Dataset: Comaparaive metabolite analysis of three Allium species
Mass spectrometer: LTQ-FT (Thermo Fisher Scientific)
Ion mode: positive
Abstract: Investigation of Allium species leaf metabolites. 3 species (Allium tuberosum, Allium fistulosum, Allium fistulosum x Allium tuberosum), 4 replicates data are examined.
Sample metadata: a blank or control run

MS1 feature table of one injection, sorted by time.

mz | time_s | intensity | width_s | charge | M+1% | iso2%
242.077 | 1937 | 1.9e4 | 36 | - | - | -
195.088 | 1938 | 1.6e4 | 16 | - | - | -
380.036 | 1938 | 1.4e4 | 57 | - | - | -
223.064 | 1940 | 5.6e4 | 50 | - | - | -
539.146 | 1940 | 2.0e4 | 36 | - | - | -
378.043 | 1940 | 1.2e4 | 27 | - | - | -
142.097 | 1942 | 4.0e4 | 13 | - | - | -
539.626 | 1942 | 2.1e4 | 16 | - | - | -
242.077 | 1946 | 2.2e4 | 13 | - | - | -
481.141 | 1946 | 1.4e4 | 24 | - | - | -
269.808 | 1948 | 2.0e4 | 25 | - | - | -
559.253 | 1948 | 1.8e4 | 52 | - | - | -
578.310 | 1951 | 2.4e4 | 25 | - | - | -
227.983 | 1955 | 1.8e4 | 9 | - | - | -
558.585 | 1957 | 3.9e4 | 16 | - | - | -
142.097 | 1957 | 3.4e4 | 20 | - | - | -
359.740 | 1958 | 1.8e4 | 13 | - | - | -
382.028 | 1958 | 1.8e4 | 52 | - | - | -
223.065 | 1958 | 1.2e4 | 9 | - | - | -
235.183 | 1960 | 4.2e4 | 9 | - | - | -
539.619 | 1960 | 2.2e4 | 24 | - | - | -
628.218 | 1960 | 1.7e4 | 32 | - | - | -
389.116 | 1960 | 1.4e4 | 19 | - | - | -
609.260 | 1964 | 5.9e4 | 159 | - | - | -
266.232 | 1964 | 3.4e4 | 109 | - | - | -
415.017 | 1966 | 2.2e4 | 30 | - | - | -
818.412 | 1966 | 2.0e4 | 23 | - | - | -
242.074 | 1967 | 4.8e4 | 16 | - | - | -
142.097 | 1967 | 2.3e4 | 11 | - | - | -
613.164 | 1967 | 2.1e4 | 86 | - | - | -
309.997 | 1967 | 1.9e4 | 25 | - | - | -
236.164 | 1969 | 2.4e4 | 43 | - | - | -
470.357 | 1971 | 1.7e4 | 34 | - | - | -
378.029 | 1971 | 1.6e4 | 62 | - | - | -
223.064 | 1972 | 6.4e4 | 45 | - | - | -
241.071 | 1972 | 2.2e4 | 39 | - | - | -
215.849 | 1972 | 2.1e4 | 27 | - | - | -
1132.738 | 1972 | 1.5e4 | 11 | - | - | -
222.016 | 1972 | 1.4e4 | 19 | - | - | -
242.074 | 1974 | 4.3e4 | 14 | - | - | -
195.088 | 1974 | 1.4e4 | 23 | - | - | -
142.097 | 1976 | 3.0e4 | 21 | - | - | -
308.000 | 1976 | 1.9e4 | 139 | - | - | -
377.041 | 1978 | 6.3e4 | 45 | - | - | -
241.071 | 1978 | 2.3e4 | 27 | - | - | -
376.032 | 1978 | 2.2e4 | 198 | - | - | -
382.029 | 1978 | 2.2e4 | 19 | - | - | -
810.447 | 1978 | 2.2e4 | 59 | - | - | -
810.847 | 1978 | 1.5e4 | 30 | - | - | -
539.622 | 1980 | 2.1e4 | 19 | - | - | -
297.082 | 1980 | 1.9e4 | 27 | - | - | -
578.811 | 1980 | 1.7e4 | 20 | - | - | -
609.240 | 1980 | 1.2e4 | 57 | - | - | -
540.946 | 1981 | 4.3e4 | 41 | - | - | -
539.145 | 1981 | 1.7e4 | 32 | - | - | -
269.811 | 1983 | 2.1e4 | 69 | - | - | -
382.028 | 1983 | 1.8e4 | 14 | - | - | -
1146.750 | 1983 | 1.3e4 | 16 | - | - | -
481.950 | 1985 | 1.7e4 | 64 | - | - | -
182.985 | 1985 | 1.4e4 | 30 | - | - | -
381.018 | 1985 | 1.2e4 | 23 | - | - | -
265.089 | 1985 | 9.7e3 | 14 | - | - | -
406.138 | 1987 | 2.1e4 | 45 | - | - | -
391.284 | 1987 | 1.1e4 | 14 | - | - | -
377.041 | 1989 | 6.3e4 | 14 | - | - | -
506.098 | 1989 | 1.5e4 | 16 | - | - | -
609.310 | 1989 | 1.3e4 | 52 | - | - | -
236.184 | 1990 | 4.6e4 | 13 | - | - | -
242.074 | 1990 | 4.4e4 | 11 | - | - | -
465.127 | 1990 | 1.8e4 | 36 | - | - | -
541.280 | 1990 | 1.5e4 | 29 | - | - | -
1103.701 | 1992 | 2.7e4 | 20 | - | - | -
382.029 | 1992 | 1.6e4 | 13 | - | - | -
142.097 | 1994 | 2.8e4 | 13 | - | - | -
242.078 | 1994 | 2.5e4 | 27 | - | - | -
378.025 | 1994 | 2.4e4 | 181 | - | - | -
539.627 | 1994 | 1.9e4 | 16 | - | - | -
283.100 | 1996 | 2.5e4 | 89 | - | - | -
539.618 | 2000 | 1.8e4 | 11 | - | - | -
535.051 | 2001 | 3.0e4 | 105 | - | - | -
269.808 | 2001 | 2.3e4 | 32 | - | - | -
633.976 | 2003 | 2.9e4 | 38 | - | - | -
377.041 | 2005 | 6.2e4 | 113 | - | - | -
223.064 | 2007 | 6.5e4 | 25 | - | - | -
142.097 | 2007 | 3.3e4 | 22 | - | - | -
419.190 | 2008 | 1.8e4 | 14 | - | - | -
198.185 | 2008 | 1.4e4 | 12 | - | - | -
264.090 | 2010 | 5.2e4 | 106 | - | - | -
610.066 | 2010 | 1.9e4 | 14 | - | - | -
539.146 | 2010 | 1.8e4 | 16 | - | - | -
559.253 | 2010 | 1.6e4 | 22 | - | - | -
534.061 | 2010 | 1.1e4 | 20 | - | - | -
243.071 | 2012 | 6.0e4 | 38 | - | - | -
382.028 | 2012 | 1.7e4 | 13 | - | - | -
818.412 | 2014 | 1.8e4 | 14 | - | - | -
610.260 | 2014 | 1.5e4 | 31 | - | - | -
195.088 | 2014 | 1.4e4 | 15 | - | - | -
389.106 | 2014 | 1.3e4 | 15 | - | - | -
1124.676 | 2016 | 1.2e4 | 14 | - | - | -
538.148 | 2018 | 2.9e4 | 31 | - | - | -
